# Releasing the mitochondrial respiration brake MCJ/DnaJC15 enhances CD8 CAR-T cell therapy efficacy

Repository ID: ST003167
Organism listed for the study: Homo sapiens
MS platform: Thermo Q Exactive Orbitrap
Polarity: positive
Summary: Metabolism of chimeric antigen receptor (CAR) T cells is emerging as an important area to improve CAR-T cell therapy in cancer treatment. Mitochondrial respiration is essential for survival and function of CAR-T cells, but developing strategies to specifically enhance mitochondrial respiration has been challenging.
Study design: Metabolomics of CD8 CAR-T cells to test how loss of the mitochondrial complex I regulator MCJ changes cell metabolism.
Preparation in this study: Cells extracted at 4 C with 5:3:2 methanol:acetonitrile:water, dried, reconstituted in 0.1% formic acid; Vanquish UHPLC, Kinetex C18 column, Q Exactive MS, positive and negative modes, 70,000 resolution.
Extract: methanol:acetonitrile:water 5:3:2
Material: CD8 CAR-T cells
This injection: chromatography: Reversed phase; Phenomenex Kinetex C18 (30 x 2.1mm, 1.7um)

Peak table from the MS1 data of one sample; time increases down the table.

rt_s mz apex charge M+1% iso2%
22 219.948 4.9e4 - - -
22 207.986 4.4e4 - - -
22 239.935 4.4e4 - - -
22 211.988 4.0e4 - - -
22 189.959 3.8e4 - - -
22 269.925 3.4e4 - - -
22 151.087 3.4e4 - - -
22 219.988 3.3e4 - - -
22 182.033 3.1e4 - - -
22 190.967 3.1e4 - - -
22 165.077 2.5e4 - - -
22 192.175 2.5e4 - - -
22 164.071 2.4e4 - - -
22 141.007 2.2e4 - - -
22 191.962 2.1e4 - - -
22 202.144 1.9e4 - - -
22 277.062 1.8e4 - - -
23 227.175 1.1e5 - - -
23 90.091 9.8e4 - - -
23 203.091 6.7e4 - - -
23 149.018 5.0e4 - - -
23 112.062 3.2e4 - - -
23 227.984 2.2e4 - - -
23 225.185 2.1e4 - - -
23 96.044 8.5e4 - - -
23 356.993 1.5e5 - - -
23 160.076 1.3e5 - - -
23 310.044 1.2e5 - - -
23 228.899 4.5e4 - - -
23 158.003 4.2e4 - - -
23 281.150 4.2e4 - - -
23 402.233 2.9e4 - - -
23 275.960 2.8e4 - - -
23 94.045 2.5e4 - - -
23 173.957 2.3e4 - - -
23 434.170 2.2e4 - - -
24 199.989 9.5e4 - - -
24 305.022 7.9e4 - - -
24 438.054 6.5e4 - - -
24 110.009 3.2e4 - - -
24 162.091 2.8e4 - - -
24 199.029 2.7e4 - - -
24 199.097 2.2e4 - - -
24 110.522 1.9e4 - - -
24 168.102 1.8e4 - - -
24 355.070 1.8e4 - - -
24 119.086 1.8e4 - - -
24 256.264 1.8e4 - - -
24 127.039 8.1e4 - - -
25 454.110 6.3e4 - - -
25 172.019 6.3e4 - - -
25 111.020 2.4e4 - - -
25 209.190 1.7e4 - - -
25 111.055 1.0e5 - - -
25 149.030 4.5e4 - - -
25 253.962 2.6e4 - - -
25 158.013 2.5e4 - - -
25 180.102 2.2e4 - - -
25 142.960 2.0e4 - - -
25 222.113 2.0e4 - - -
25 164.067 1.6e4 - - -
26 139.982 1.5e5 - - -
26 252.943 8.9e4 - - -
26 351.101 5.2e4 - - -
26 145.035 5.1e4 - - -
26 120.024 3.9e4 - - -
26 99.531 3.5e4 - - -
26 164.136 3.3e4 - - -
26 193.122 2.7e4 - - -
26 140.070 2.4e4 - - -
26 102.013 2.2e4 - - -
26 148.019 2.2e4 - - -
26 148.977 2.2e4 - - -
26 247.965 2.1e4 - - -
26 224.100 2.0e4 - - -
26 153.066 2.0e4 - - -
26 206.058 1.9e4 - - -
26 216.018 1.8e4 - - -
26 164.144 1.8e4 - - -
26 169.046 1.7e4 - - -
26 156.138 1.6e4 - - -
26 261.144 8.0e4 - - -
26 130.967 2.8e4 - - -
26 198.001 2.6e4 - - -
26 208.191 2.1e4 - - -
26 158.081 1.9e4 - - -
26 129.979 1.8e4 - - -
26 196.933 1.7e4 - - -
26 141.091 5.3e4 - - -
26 149.018 3.9e4 - - -
26 187.046 1.9e4 - - -
26 294.206 1.9e4 - - -
26 148.112 1.7e4 - - -
26 237.221 1.7e4 - - -
27 316.212 1.1e5 - - -
27 242.964 5.5e4 - - -
27 137.107 5.0e4 - - -
27 186.034 3.9e4 - - -
27 108.081 3.3e4 - - -
27 114.964 2.2e4 - - -
